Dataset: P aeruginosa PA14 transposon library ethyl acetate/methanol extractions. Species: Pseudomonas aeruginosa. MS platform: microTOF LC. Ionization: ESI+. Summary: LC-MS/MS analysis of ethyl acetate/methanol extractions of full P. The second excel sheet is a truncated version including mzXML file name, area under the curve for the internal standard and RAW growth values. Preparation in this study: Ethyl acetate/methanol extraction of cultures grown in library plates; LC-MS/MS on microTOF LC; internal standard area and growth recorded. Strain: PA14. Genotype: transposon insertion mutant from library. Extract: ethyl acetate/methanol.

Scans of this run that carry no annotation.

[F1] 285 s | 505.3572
67.053:87 69.072:285 82.075:113 97.063:76 109.107:54 111.115:85 132.124:54 135.115:223 153.016:104 153.131:999 154.131:268 171.140:629 197.083:107 203.096:71 247.230:56 261.182:99 279.136:76 286.187:56 288.201:56 379.098:73 481.225:99

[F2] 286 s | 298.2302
144.045:26 145.055:79 158.061:49 159.069:913 160.074:133 167.075:25 168.087:30 172.077:831 173.083:143 175.065:108 176.069:42 177.057:30 183.070:195 184.077:301 185.083:139 186.087:76 188.080:49 195.066:45 196.071:155 197.084:102 198.095:149 199.096:51 202.089:44 210.093:443 211.103:37 212.103:46 213.119:69 214.103:40 217.063:30 224.110:85 226.118:43 228.127:26 244.133:30 263.122:37 294.178:33 296.202:999

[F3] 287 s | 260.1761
130.073:102 134.938:106 146.062:157 147.075:115 159.072:179 170.054:123 175.067:999 176.066:145 188.061:179 189.077:145 190.082:145 202.098:123 215.086:123 258.154:234

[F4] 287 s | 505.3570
69.067:93 93.073:98 95.083:63 97.063:53 101.059:60 107.086:138 109.103:48 111.110:168 135.118:421 153.130:999 154.134:65 171.139:295 184.106:85 304.044:58 309.178:63 331.199:63 343.184:80

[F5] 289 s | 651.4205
83.052:30 85.032:62 95.087:60 97.068:42 101.059:34 107.088:30 111.044:21 111.118:37 129.054:30 135.119:151 136.127:33 147.069:47 153.056:65 153.128:999 154.134:64 171.140:758 172.143:76 179.073:22 189.150:139 190.157:36 213.077:27 239.094:102 257.103:26 267.910:27 275.113:45 293.121:91

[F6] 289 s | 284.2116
146.060:56 147.071:36 159.069:36 174.055:68 175.064:324 184.075:25 186.056:999 187.055:24 188.071:181 200.072:73 201.080:25 202.090:39

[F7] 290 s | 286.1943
146.062:135 147.070:85 174.058:116 175.064:521 176.069:89 184.074:34 186.057:999 187.058:89 188.073:230 189.080:57 200.072:55 201.082:38 202.088:82 214.086:38

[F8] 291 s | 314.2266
120.047:63 128.053:55 130.067:58 144.048:82 146.061:330 147.069:148 158.061:271 159.071:999 160.075:281 162.059:169 172.076:821 173.085:128 174.058:324 175.064:972 176.071:350 177.070:46 182.096:43 183.070:170 184.077:408 185.081:200 186.084:213 188.073:620 189.077:101 196.075:55 198.093:440 199.103:51 200.102:76 202.088:139 210.092:60 212.106:86 216.103:110 224.106:53 226.122:146 296.209:86 297.204:62 312.232:699

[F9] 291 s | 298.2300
104.067:74 130.066:70 144.083:38 146.062:116 159.070:995 160.076:166 168.085:150 172.078:851 173.081:253 174.050:70 174.109:52 175.067:76 176.078:78 180.081:54 182.096:108 183.069:106 184.076:999 184.218:40 185.085:261 186.089:124 187.098:62 188.070:94 196.073:62 198.094:211 199.106:50 200.109:64 210.092:183 211.104:58 212.101:58 214.115:181 215.086:54 217.148:44 227.122:42 251.094:48 296.201:373

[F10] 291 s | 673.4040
85.028:38 116.987:36 158.994:102 169.045:38 170.046:32 171.070:31 187.062:35 188.062:50 192.148:31 203.015:101 211.131:251 221.035:36 223.048:31 287.126:43 288.121:35 305.124:44 307.164:38 315.106:242 316.113:132 317.109:50 333.120:63 357.192:129 374.213:30 381.264:999 382.084:40 382.265:97 387.272:31 398.223:44 485.247:31 503.244:178 504.236:59 510.662:48 527.310:190 528.315:62 545.280:31 569.324:31

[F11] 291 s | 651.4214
83.088:53 85.031:48 93.073:38 97.069:42 107.087:48 109.102:29 111.051:34 112.123:22 123.079:21 125.103:28 135.116:278 136.120:35 147.062:23 153.051:50 153.129:937 154.133:98 157.060:51 171.138:999 172.145:105 177.060:37 189.148:115 201.080:28 229.124:21 231.087:24 239.092:114 257.102:44 258.121:25 275.111:102 293.121:69 295.766:21 341.266:38 397.804:21

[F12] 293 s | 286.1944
146.063:86 147.069:64 174.057:73 175.065:311 176.070:62 186.058:999 187.061:119 188.070:153 189.079:39 200.073:95 201.081:28 202.090:61 214.087:29

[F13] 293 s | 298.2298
130.067:45 131.072:33 132.081:31 143.068:34 146.057:31 157.088:28 158.065:58 159.070:999 160.077:181 167.076:36 168.084:147 168.198:37 170.083:33 172.077:432 173.086:162 182.097:27 183.071:152 184.078:963 185.084:703 186.094:163 197.081:37 198.092:188 199.095:34 200.105:79 208.078:27 210.095:127 211.100:38 212.108:66 214.125:47 216.210:36 224.097:34 233.156:26 238.116:34 268.172:29 296.206:440

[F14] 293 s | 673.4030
129.058:50 138.140:42 147.067:61 153.127:39 158.072:45 169.049:156 171.137:45 203.024:47 211.131:169 212.134:39 229.134:53 245.041:74 269.217:31 275.126:31 279.158:34 286.193:43 315.111:605 323.141:53 333.134:132 335.237:35 349.150:34 355.142:40 357.191:51 367.109:39 381.264:999 382.274:203 384.093:32 384.256:34 391.078:50 409.189:159 423.269:61 427.291:43 503.246:273 527.317:310 528.340:79 530.338:63

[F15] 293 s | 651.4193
83.052:29 85.033:58 95.083:22 97.071:21 109.105:43 111.046:86 111.120:48 135.118:133 136.118:21 153.063:25 153.130:999 154.134:72 157.047:28 171.066:55 171.139:778 172.141:135 183.061:29 189.149:168 201.079:85 213.079:43 239.095:121 275.114:47 293.124:69

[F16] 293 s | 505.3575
79.055:59 87.086:52 93.074:52 95.083:77 97.069:65 109.101:72 111.120:74 115.079:47 135.119:461 136.123:122 143.007:52 153.130:999 154.132:128 171.142:416 261.111:45 269.206:45 307.109:47 339.158:43 441.934:54

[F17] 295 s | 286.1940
146.062:96 147.070:91 174.057:64 175.065:412 176.069:40 186.058:999 187.061:85 188.075:141 189.077:40 200.075:84 201.079:47 202.088:64 214.088:23

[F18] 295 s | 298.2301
130.074:24 144.084:31 158.058:30 159.070:790 160.076:58 161.075:26 163.063:28 168.086:173 169.084:20 170.055:20 172.077:430 173.087:113 174.090:20 175.066:22 177.047:20 183.075:34 184.078:999 185.085:587 186.092:175 187.097:59 188.071:23 198.092:147 199.100:92 200.120:27 210.096:97 211.098:43 212.108:53 215.124:25 228.139:69 237.134:22 263.723:25 287.981:34 296.202:232

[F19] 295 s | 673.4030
157.056:35 161.059:40 164.082:39 169.052:143 171.065:37 171.137:53 175.053:38 198.796:42 203.024:45 211.129:129 221.111:65 229.067:71 245.031:93 246.040:42 263.040:79 286.192:41 287.133:50 298.205:41 315.107:619 315.219:38 316.109:126 323.073:40 333.127:75 345.681:35 357.187:94 364.683:44 381.263:999 382.264:125 391.095:46 391.196:37 409.169:77 503.248:469 504.255:42 527.322:286 528.317:92 529.332:44

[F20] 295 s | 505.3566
69.072:66 81.073:181 107.089:71 109.101:144 111.093:95 112.130:64 115.079:144 135.121:259 136.125:137 143.106:59 153.129:999 154.138:244 171.141:589 172.147:81 214.209:59 215.133:73 244.134:51 286.188:115 324.265:59 401.819:66

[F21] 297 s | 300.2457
159.070:377 160.074:56 168.084:21 172.077:230 173.084:93 184.078:288 185.084:240 186.093:73 198.092:50 199.096:21 298.219:999

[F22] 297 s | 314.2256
134.058:35 146.060:179 147.067:153 148.074:40 156.081:47 158.063:85 159.070:568 160.075:43 162.058:151 171.072:38 172.079:334 173.083:120 174.057:181 175.063:999 176.066:197 183.068:48 184.079:233 185.082:112 186.065:154 187.067:65 188.073:397 189.076:90 198.094:340 200.080:50 201.076:37 202.089:145 203.097:33 212.104:110 213.104:43 214.114:56 216.104:42 254.155:40 270.190:55 284.229:34 298.220:47 312.232:473

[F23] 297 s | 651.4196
85.033:42 95.088:28 97.067:25 109.108:28 111.050:50 111.115:35 112.049:29 129.055:78 135.119:261 136.122:27 153.056:74 153.130:999 154.129:88 157.050:27 171.068:102 171.140:776 172.069:21 172.141:67 189.150:106 213.081:31 239.097:81 257.104:41 275.118:50

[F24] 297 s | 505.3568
68.059:47 70.072:46 83.048:33 83.088:41 85.064:50 93.074:34 95.092:47 97.069:50 107.089:88 109.107:67 111.109:93 112.123:34 135.120:190 136.122:34 146.026:36 153.129:999 154.134:110 155.144:27 171.139:468 172.143:49 219.125:40 225.104:29 229.095:43 317.255:41 321.173:31 425.133:29 441.344:29

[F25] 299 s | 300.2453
159.071:355 160.074:82 168.081:62 172.078:268 173.084:93 174.085:21 184.077:413 185.084:179 186.095:59 198.094:47 298.218:999

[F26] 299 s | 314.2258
130.063:41 144.048:24 146.063:450 147.065:93 148.069:25 158.061:94 159.069:907 160.074:189 162.058:116 172.077:389 173.084:83 174.056:382 175.065:858 176.070:128 183.070:44 184.079:167 185.079:75 186.085:227 187.059:46 188.072:590 189.076:148 190.075:28 196.073:33 198.091:156 199.100:92 200.102:49 202.085:95 203.088:28 212.109:63 215.086:49 226.127:27 240.136:72 254.154:26 296.197:68 298.222:69 312.232:999

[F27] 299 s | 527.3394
70.072:70 85.034:97 153.127:94 161.140:70 169.050:73 193.122:91 203.097:88 211.133:780 212.140:88 221.035:88 246.160:76 249.028:91 250.186:79 253.068:97 253.149:76 255.130:61 260.164:58 286.177:91 300.227:64 317.119:73 330.149:82 355.779:58 357.188:832 358.195:222 359.201:64 363.235:76 380.877:58 381.263:999 382.267:250 382.944:67 386.194:64 409.181:88 424.279:82 525.303:107

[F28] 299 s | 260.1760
129.072:82 133.079:104 147.073:177 175.063:999 176.068:161 177.125:107 186.057:152 188.071:198 202.081:76 230.255:107 258.153:152

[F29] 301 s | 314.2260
120.042:40 130.064:39 132.048:33 146.063:243 147.070:65 158.061:79 159.070:999 160.076:190 162.055:130 167.078:27 170.062:28 171.070:31 172.077:340 173.079:122 174.055:163 175.064:756 176.070:201 183.066:28 184.075:194 185.084:74 186.085:139 187.061:34 188.072:428 189.077:148 196.073:39 198.092:203 199.074:39 200.099:63 202.087:109 212.104:29 227.096:28 230.118:41 296.193:59 298.221:51 311.227:29 312.232:767

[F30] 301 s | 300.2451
159.070:292 160.073:57 172.077:226 173.082:28 184.077:216 185.084:301 186.091:125 198.092:53 298.219:999

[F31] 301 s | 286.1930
130.074:46 146.061:81 147.068:93 148.074:20 158.064:44 161.047:43 174.057:97 175.065:452 176.070:111 186.057:999 187.058:128 188.072:199 189.074:77 190.083:27 198.096:45 199.079:25 200.072:56 201.082:61 202.090:120 230.033:44 235.165:20 273.195:23

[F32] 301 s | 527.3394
111.046:35 116.079:41 165.014:46 169.050:165 179.141:50 187.058:30 203.024:43 211.131:388 212.132:76 245.111:29 249.189:35 253.149:53 263.113:43 271.134:29 277.096:35 306.127:41 310.132:65 313.103:30 329.161:44 357.193:417 358.190:142 379.249:38 381.265:999 382.267:87 383.267:97 383.968:32 415.243:46 525.306:47 525.724:29

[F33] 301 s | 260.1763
130.074:111 146.064:153 147.070:264 148.066:81 155.089:132 158.064:106 159.059:85 160.082:145 162.055:115 175.064:999 176.072:128 186.066:85 188.078:234 189.077:276 190.087:85 202.099:89 207.086:136 258.153:136

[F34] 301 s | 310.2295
116.086:103 130.067:126 141.070:116 144.076:76 146.061:106 147.064:43 159.070:999 160.070:357 172.079:741 173.081:139 174.055:93 175.065:116 176.075:165 183.075:235 184.077:384 185.082:152 186.077:142 188.069:198 196.074:66 197.085:172 198.093:271 199.092:248 200.125:86 202.090:63 210.088:301 213.081:66 214.088:103 224.103:165 226.093:93 228.113:63 240.137:175 245.107:76 259.116:66 263.113:79 308.182:76

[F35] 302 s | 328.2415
96.092:83 118.065:59 130.070:75 132.080:72 145.049:68 146.064:53 147.021:79 158.060:75 159.070:283 160.064:81 161.091:44 170.063:77 172.078:517 173.086:125 174.084:64 175.058:53 176.070:50 177.049:59 183.064:77 184.078:116 186.094:228 189.086:42 190.034:114 198.087:197 199.100:101 200.108:35 212.111:127 228.151:88 237.065:70 245.151:81 294.945:42 308.227:46 310.222:105 310.305:99 325.241:105 326.249:999

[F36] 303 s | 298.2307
158.065:31 159.071:657 160.075:105 168.082:151 169.089:29 172.079:599 173.084:106 184.077:999 185.085:680 186.092:227 198.095:122 199.099:24 200.110:33 212.109:33 214.122:21

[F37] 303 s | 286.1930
104.054:21 118.072:48 128.046:22 130.067:33 135.093:22 146.062:154 147.072:89 158.064:61 159.064:24 162.055:49 168.074:21 174.066:23 175.066:462 176.063:100 182.088:26 184.078:57 186.056:999 187.058:140 188.074:166 189.073:47 198.093:29 200.072:85 201.079:94 202.086:85 203.097:23 214.078:38 215.133:20 228.103:23 230.013:22 244.881:34 247.141:23

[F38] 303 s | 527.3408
87.038:51 110.979:44 162.023:36 170.113:54 178.017:37 187.067:37 204.034:59 211.134:698 212.143:87 221.107:51 227.102:42 269.102:42 272.163:49 284.089:56 286.188:34 287.127:54 298.215:46 299.097:59 300.223:58 301.140:41 302.236:44 314.153:56 318.142:48 329.147:49 331.148:48 335.109:34 340.803:46 355.214:37 357.194:593 381.263:999 382.109:44 382.272:78 383.281:48 416.256:44 476.179:36 525.315:34

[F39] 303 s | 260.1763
104.054:123 130.059:175 132.044:109 142.071:123 146.059:431 147.075:104 174.051:90 175.065:999 176.069:294 177.074:137 186.063:166 187.102:109 188.074:488 189.077:147 201.076:128 258.154:407

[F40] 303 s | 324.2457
120.047:133 138.021:75 158.064:65 159.068:347 160.083:167 170.088:65 172.078:999 173.077:80 174.080:58 176.075:56 182.097:114 184.077:390 185.082:175 186.101:68 198.092:611 199.103:204 200.119:46 206.023:73 210.091:53 214.125:95 256.180:51 310.211:49 322.271:80
